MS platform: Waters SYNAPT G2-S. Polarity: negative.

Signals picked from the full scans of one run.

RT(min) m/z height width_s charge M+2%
11.78 832.541 2.4e2 8 - -
11.79 831.575 3.1e2 12 - -
11.79 695.463 2.6e2 10 - -
11.79 890.544 2.2e2 9 - -
11.79 810.481 2.2e2 6 - -
11.79 852.553 2.1e2 11 - -
11.81 798.441 6.2e2 24 - -
11.81 869.487 3.9e2 9 - -
11.81 852.502 3.3e2 19 1 70
11.81 731.491 2.8e2 13 - -
11.81 898.505 2.3e2 11 - -
11.81 663.445 2.2e2 20 - -
11.83 794.572 8.7e2 9 - -
11.83 770.498 6.8e2 6 - -
11.83 817.590 2.7e2 17 - -
11.83 985.473 2.4e2 5 - -
11.83 806.536 2.3e2 8 - -
11.85 857.521 7.9e2 15 - -
11.85 779.577 7.0e2 10 - -
11.85 799.594 5.3e2 10 - -
11.85 872.514 5.2e2 13 - -
11.85 884.543 4.4e2 10 - -
11.85 729.572 3.3e2 9 - -
11.85 725.500 2.9e2 14 - -
11.85 849.548 2.7e2 16 - -
11.85 824.538 2.7e2 13 - -
11.85 871.532 2.4e2 9 - -
11.85 860.566 2.0e2 8 - -
11.86 806.598 8.0e2 7 - -
11.86 808.520 4.3e2 7 - -
11.86 699.492 3.9e2 8 - -
11.86 865.494 2.5e2 9 - -
11.86 777.529 2.0e2 12 - -
11.86 758.529 2.0e2 11 - -
11.88 852.484 6.1e2 15 - -
11.88 786.516 4.1e2 12 - -
11.88 860.523 3.8e2 12 - -
11.88 880.494 3.5e2 10 - -
11.88 808.547 2.8e2 7 - -
11.88 808.496 2.7e2 8 - -
11.88 687.550 2.3e2 10 - -
11.88 855.594 2.1e2 9 - -
11.90 747.557 5.8e2 8 - -
11.90 846.520 4.5e2 16 - -
11.90 795.501 3.4e2 12 - -
11.90 341.003 3.1e2 24 - -
11.90 856.612 2.2e2 13 - -
11.90 876.557 2.1e2 9 - -
11.93 864.451 4.5e2 24 - -
11.93 878.489 4.2e2 12 - -
11.93 853.475 3.9e2 9 - -
11.93 805.599 3.8e2 8 - -
11.93 870.536 3.2e2 33 - -
11.93 792.520 2.8e2 13 - -
11.93 598.184 2.4e2 9 - -
11.93 934.452 2.2e2 9 - -
11.94 846.452 3.8e2 9 - -
11.94 299.259 3.4e2 8 - -
11.94 906.515 2.6e2 13 - -
11.94 796.584 2.5e2 10 - -
11.94 836.503 2.5e2 9 - -
11.94 807.499 2.4e2 14 - -
11.96 168.989 4.3e2 33 - -
11.96 165.978 3.2e2 24 - -
11.96 474.361 2.8e2 9 - -
11.96 873.522 2.8e2 6 - -
11.96 869.497 2.5e2 6 - -
11.96 851.571 2.4e2 6 - -
11.98 353.341 4.6e2 8 - -
11.98 816.439 3.7e2 9 - -
11.98 213.014 3.5e2 11 - -
11.98 736.530 3.2e2 5 - -
11.99 820.417 3.2e2 13 - -
11.99 800.582 3.2e2 8 - -
12.05 149.995 2.5e2 10 - -
12.06 739.417 1.0e3 11 1 25
12.08 818.516 6.8e2 11 - -
12.08 795.579 5.4e2 7 - -
12.08 160.935 3.3e2 12 - -
12.11 699.500 8.4e2 6 - -
12.11 832.527 6.2e2 8 - -
12.11 814.517 5.7e2 12 - -
12.11 824.465 5.4e2 8 - -
12.11 813.539 5.1e2 14 - -
12.11 783.608 3.7e2 12 - -
12.11 840.484 3.2e2 6 - -
12.11 716.567 2.6e2 17 - -
12.13 745.500 1.2e3 11 - -
12.13 846.509 1.1e3 11 - -
12.13 413.362 1.1e3 8 - -
12.13 843.464 8.8e2 15 - -
12.13 395.351 8.4e2 8 - -
12.13 761.527 7.5e2 10 - -
12.13 778.508 6.8e2 8 - -
12.13 874.542 5.8e2 10 - -
12.13 829.577 5.5e2 16 - -
12.13 712.488 5.4e2 9 - -
12.13 422.229 4.9e2 29 - -
12.13 872.527 4.9e2 11 - -
12.13 808.546 4.3e2 14 - -
12.13 838.516 3.9e2 12 - -
12.13 598.187 3.7e2 13 - -
12.13 733.495 3.5e2 13 - -
12.13 822.547 3.3e2 10 - -
12.13 784.546 3.3e2 18 - -
12.13 732.489 3.1e2 10 - -
12.13 782.495 3.0e2 22 - -
12.13 850.524 2.9e2 7 - -
12.13 464.314 2.7e2 12 - -
12.13 863.556 2.5e2 7 - -
12.13 854.555 2.2e2 15 - -
12.14 806.590 1.4e3 13 - -
12.14 867.513 1.2e3 13 1 -
12.14 852.474 1.1e3 11 - -
12.14 808.510 1.1e3 8 - -
12.14 856.506 1.1e3 11 - -
12.14 795.514 9.4e2 9 - -
12.14 327.232 9.3e2 10 - -
12.14 769.499 9.1e2 10 - -
12.14 880.509 9.1e2 10 - -
12.14 704.555 8.5e2 10 1 -
12.14 656.573 8.4e2 10 - -
12.14 870.506 8.2e2 11 - -
12.14 789.510 8.0e2 8 - -
12.14 850.558 8.0e2 7 1 -
12.14 799.542 7.2e2 4 - -
12.14 822.526 7.0e2 9 1 -
12.14 829.484 6.9e2 13 - -
12.14 843.511 6.7e2 12 - -
12.14 862.504 6.6e2 10 1 -
12.14 734.508 6.5e2 11 1 -
12.14 762.540 6.2e2 13 - -
12.14 842.504 6.1e2 11 - -
12.14 824.540 6.0e2 11 1 -
12.14 866.648 5.8e2 5 1 -
12.14 688.489 5.7e2 10 1 -
12.14 806.534 5.5e2 10 - -
12.14 876.464 5.3e2 13 - -
12.14 882.518 5.2e2 9 - -
12.14 786.491 5.1e2 20 1 -
12.14 842.667 5.0e2 15 1 -
12.14 816.528 4.8e2 19 - -
12.14 696.494 4.7e2 11 - -
12.14 813.508 4.5e2 6 - -
12.14 708.494 4.4e2 11 - -
12.14 782.529 4.2e2 13 - -
12.14 464.276 4.0e2 7 - -
12.14 858.505 4.0e2 6 - -
12.14 684.602 3.8e2 9 - -
12.14 846.579 3.8e2 12 - -
12.14 820.577 3.7e2 15 - -
12.14 301.215 3.4e2 14 - -
12.14 878.643 3.3e2 10 - -
12.14 118.927 3.2e2 16 - -
12.14 888.673 3.2e2 12 - -
12.14 658.570 3.2e2 13 - -
12.14 677.432 3.1e2 12 - -
12.14 868.574 3.1e2 12 - -
12.14 858.577 3.0e2 9 - -
12.14 895.490 3.0e2 13 1 -
12.14 552.305 2.9e2 13 - -
12.14 534.354 2.8e2 11 - -
12.14 832.568 2.7e2 9 - -
12.14 818.598 2.3e2 9 - -
12.16 812.532 1.3e3 12 - -
12.16 765.517 1.3e3 10 - -
12.16 450.261 1.1e3 9 1 -
12.16 676.489 1.0e3 9 1 -
12.16 755.572 9.8e2 8 - -
12.16 888.557 9.7e2 12 - -
12.16 624.201 9.2e2 13 1 -
12.16 694.478 9.1e2 8 - -
12.16 848.517 9.1e2 4 - -
12.16 538.445 8.9e2 6 1 -
12.16 672.494 8.5e2 9 1 -
12.16 770.508 7.6e2 12 - -
12.16 876.479 7.5e2 18 - -
12.16 798.529 7.5e2 11 - -
12.16 786.527 7.4e2 7 1 -
12.16 868.501 7.3e2 12 - -
12.16 794.509 6.7e2 13 - -
12.16 788.506 6.6e2 15 - -
12.16 719.483 6.6e2 9 - -
12.16 469.262 6.5e2 6 - -
12.16 760.486 5.9e2 13 1 -
12.16 904.510 5.9e2 11 1 -
12.16 784.509 5.6e2 13 - -
12.16 806.524 5.5e2 12 1 -
12.16 832.548 5.5e2 9 - -
12.16 849.533 5.4e2 8 - -
12.16 504.307 5.4e2 7 - -
12.16 874.569 5.4e2 6 - -
12.16 870.493 5.3e2 8 - -
12.16 798.433 5.2e2 16 - -
12.16 789.527 5.1e2 8 - -
12.16 843.481 5.0e2 7 - -
12.16 878.551 5.0e2 10 - -
12.16 898.574 4.9e2 6 1 -
12.16 686.475 4.7e2 11 - -
12.16 783.512 4.5e2 10 - -
12.16 626.214 4.3e2 13 - -
12.16 906.523 4.0e2 6 - -
12.16 544.304 3.9e2 14 - -
12.16 876.673 3.9e2 17 - -
12.16 872.513 3.7e2 14 - -
12.16 871.541 3.6e2 11 - -
12.16 758.569 3.5e2 11 - -
12.16 837.519 3.4e2 16 - -
12.16 882.580 3.2e2 13 - -
12.16 632.318 3.0e2 16 - -
12.16 768.483 3.0e2 12 - -
12.16 893.663 2.8e2 16 - -
12.16 901.542 2.5e2 12 - -
12.16 845.515 2.2e2 9 - -
12.18 826.467 1.3e3 14 1 -
12.18 868.469 1.2e3 10 1 -
12.18 845.478 1.1e3 11 1 -
12.18 821.526 1.1e3 10 1 -
12.18 686.509 9.4e2 10 1 -
12.18 884.536 9.1e2 8 - -
12.18 279.232 8.7e2 11 - -
12.18 760.524 8.5e2 10 - -
12.18 829.502 8.1e2 13 - -
12.18 796.513 8.0e2 8 - -
12.18 712.526 7.8e2 9 - -
12.18 417.337 7.7e2 8 - -
12.18 802.456 7.1e2 16 - -
12.18 814.527 7.1e2 8 - -
12.18 779.512 6.7e2 8 1 52
12.18 830.668 5.9e2 9 1 -
12.18 776.516 5.9e2 10 - -
12.18 793.499 5.9e2 11 - -
12.18 847.510 5.7e2 8 - -
12.18 758.496 5.6e2 10 - -
12.18 778.497 5.5e2 3 - -
12.18 799.438 5.2e2 8 - -
12.18 862.546 5.1e2 17 - -
12.18 854.512 5.1e2 19 - -
12.18 909.546 5.0e2 12 - -
12.18 529.280 4.9e2 7 - -
12.18 852.504 4.9e2 11 - -
12.18 662.474 4.7e2 15 - -
12.18 876.490 4.7e2 9 - -
12.18 872.537 4.6e2 10 1 -
12.18 337.204 4.6e2 12 - -
12.18 805.514 4.6e2 9 - -
12.18 690.504 4.2e2 7 - -
12.18 812.496 4.2e2 16 - -
12.18 806.492 4.0e2 16 - -
12.18 576.201 3.9e2 13 - -
12.18 822.598 3.8e2 13 - -
12.18 801.550 3.8e2 13 - -
12.18 666.602 3.7e2 7 - -
12.18 474.360 3.5e2 8 - -
12.18 331.263 3.5e2 10 - -
12.18 893.478 3.1e2 17 - -
12.18 880.651 2.7e2 9 - -
12.18 275.169 2.5e2 13 - -
12.18 844.572 2.5e2 18 - -
12.19 845.488 1.3e3 12 - -
12.19 117.929 9.6e2 12 - -
12.19 452.277 9.3e2 10 - -
12.19 828.505 9.1e2 9 1 -
12.19 797.525 8.1e2 10 - -
12.19 881.512 7.3e2 10 - -
12.19 852.572 6.6e2 11 - -
12.19 790.497 5.3e2 8 - -
12.19 778.518 5.0e2 5 - -
12.19 737.486 4.9e2 11 - -
12.19 818.566 4.7e2 11 - -
12.19 692.463 4.6e2 11 - -
12.19 839.483 4.2e2 8 - -
12.19 305.247 3.7e2 13 - -
12.19 693.469 3.4e2 15 - -
12.19 854.491 3.2e2 7 - -
12.19 718.478 3.1e2 12 - -
12.19 758.528 3.1e2 14 - -
12.19 817.590 3.1e2 12 - -
12.19 770.530 3.0e2 28 - -
12.19 329.247 2.8e2 13 - -
12.19 836.502 2.8e2 9 - -
12.21 794.498 7.3e2 17 - -
12.21 747.561 6.7e2 15 - -
12.21 433.331 6.7e2 4 - -
12.21 855.509 6.3e2 12 - -
12.21 114.934 5.5e2 11 - -
12.21 695.481 4.6e2 11 - -
12.21 882.532 3.4e2 8 - -
12.23 816.452 4.9e2 7 - -
12.23 827.561 3.3e2 24 - -
12.25 353.199 3.7e2 18 - -
12.25 852.490 2.7e2 9 - -
12.25 793.505 2.1e2 10 - -
12.26 831.497 4.6e2 6 - -
12.29 804.565 1.2e3 8 - -
12.29 723.494 1.0e3 7 - -
12.29 673.479 3.2e2 12 - -
12.29 725.506 2.7e2 8 - -
12.29 857.669 2.1e2 15 - -
12.31 143.923 2.6e2 29 - -
12.31 847.454 2.5e2 14 - -
12.33 795.558 1.2e3 11 1 15
12.33 832.486 1.0e3 10 1 -
12.33 466.308 3.6e2 6 - -
12.33 833.482 3.1e2 6 - -
12.33 786.526 2.9e2 8 - -
12.33 761.595 2.7e2 12 - -
12.36 779.567 9.4e2 14 - -
12.36 770.538 5.8e2 6 - -
12.36 425.362 5.8e2 9 - -
12.36 855.592 2.6e2 15 - -
12.38 760.592 5.5e2 10 - -
12.39 423.347 1.1e3 6 1 -
12.39 805.572 9.2e2 7 - -
12.39 853.481 2.8e2 4 - -
12.39 876.673 2.3e2 15 - -
12.41 862.556 3.3e2 18 - -
12.43 831.495 4.2e2 17 - -
12.43 480.305 3.9e2 11 - -
12.43 600.521 3.8e2 6 - -
12.43 844.690 3.1e2 8 - -
12.43 795.529 2.7e2 9 - -
12.43 671.461 2.7e2 6 - -
12.43 800.551 2.4e2 13 - -
12.45 723.499 1.1e3 44 - -
12.45 355.320 8.4e2 6 1 -
12.45 337.312 3.3e2 5 - -
12.45 771.578 3.1e2 9 - -
12.45 795.511 3.1e2 14 - -
12.45 806.576 2.8e2 11 - -
12.47 297.243 6.6e2 10 - -
12.47 798.434 2.8e2 51 - -
12.47 693.472 2.0e2 17 - -
12.49 520.376 9.5e2 12 - -
12.49 277.147 2.7e2 13 - -
12.49 876.569 2.5e2 11 - -
12.49 267.143 2.3e2 6 - -
12.49 688.493 2.0e2 15 - -
12.51 639.493 8.1e2 7 - -
12.51 699.509 7.0e2 10 - -
12.51 599.497 5.4e2 12 - -
12.51 762.504 5.3e2 28 - -
12.51 605.374 3.6e2 25 - -
12.51 752.518 3.5e2 19 - -
12.51 770.491 2.7e2 7 - -
12.53 792.549 1.4e3 46 - -
12.53 702.535 8.2e2 21 - -
12.53 803.573 5.5e2 9 - -
12.53 819.505 5.3e2 11 - -
12.53 662.473 2.3e2 14 - -
12.53 810.490 2.2e2 12 - -
12.53 718.475 2.2e2 13 - -
12.53 890.690 2.0e2 9 - -
12.54 636.428 1.2e3 11 1 -
12.54 686.509 5.0e2 8 1 -
12.54 788.526 4.0e2 16 - -
12.54 718.530 4.0e2 18 - -
12.54 762.535 3.9e2 6 - -
12.54 437.361 3.2e2 14 - -
12.54 832.510 3.1e2 13 - -
12.54 837.547 2.8e2 10 - -
12.54 534.355 2.7e2 16 - -
12.54 688.483 2.3e2 6 - -
12.56 806.600 9.2e2 6 - -
12.56 836.529 7.0e2 9 - -
12.56 771.516 5.2e2 11 - -
12.56 546.390 4.9e2 12 - -
12.56 721.497 4.0e2 21 - -
12.56 782.592 3.7e2 19 - -
12.56 806.526 2.8e2 9 - -
12.56 666.393 2.5e2 7 - -
12.56 640.498 2.3e2 7 - -
12.58 566.477 1.3e3 11 - -
12.58 694.479 5.4e2 13 1 -
12.58 538.445 4.6e2 6 - -
12.58 704.556 3.7e2 17 - -
12.58 663.443 3.0e2 15 - -
12.58 451.318 2.6e2 16 - -
12.58 822.599 2.6e2 7 - -
12.58 770.534 2.5e2 11 - -
12.58 667.403 2.4e2 14 - -
12.58 473.279 2.2e2 7 - -
12.58 758.489 2.0e2 21 - -
12.59 769.553 7.9e2 19 - -
12.59 805.566 6.0e2 11 - -
12.59 341.269 5.0e2 13 - -
12.59 699.495 4.6e2 16 - -
12.59 817.657 4.3e2 24 - -
12.59 796.584 4.2e2 19 - -
12.59 830.512 4.2e2 5 - -
12.61 590.488 4.9e2 11 1 56
12.61 845.464 4.5e2 9 - -
12.61 734.509 3.1e2 21 - -
12.61 780.550 3.1e2 12 - -
12.61 599.505 2.8e2 9 - -
12.61 846.489 2.6e2 22 - -
12.61 909.546 2.3e2 14 - -
12.61 760.494 2.2e2 13 - -
12.61 789.502 2.1e2 20 - -
12.63 554.513 6.1e2 8 1 -
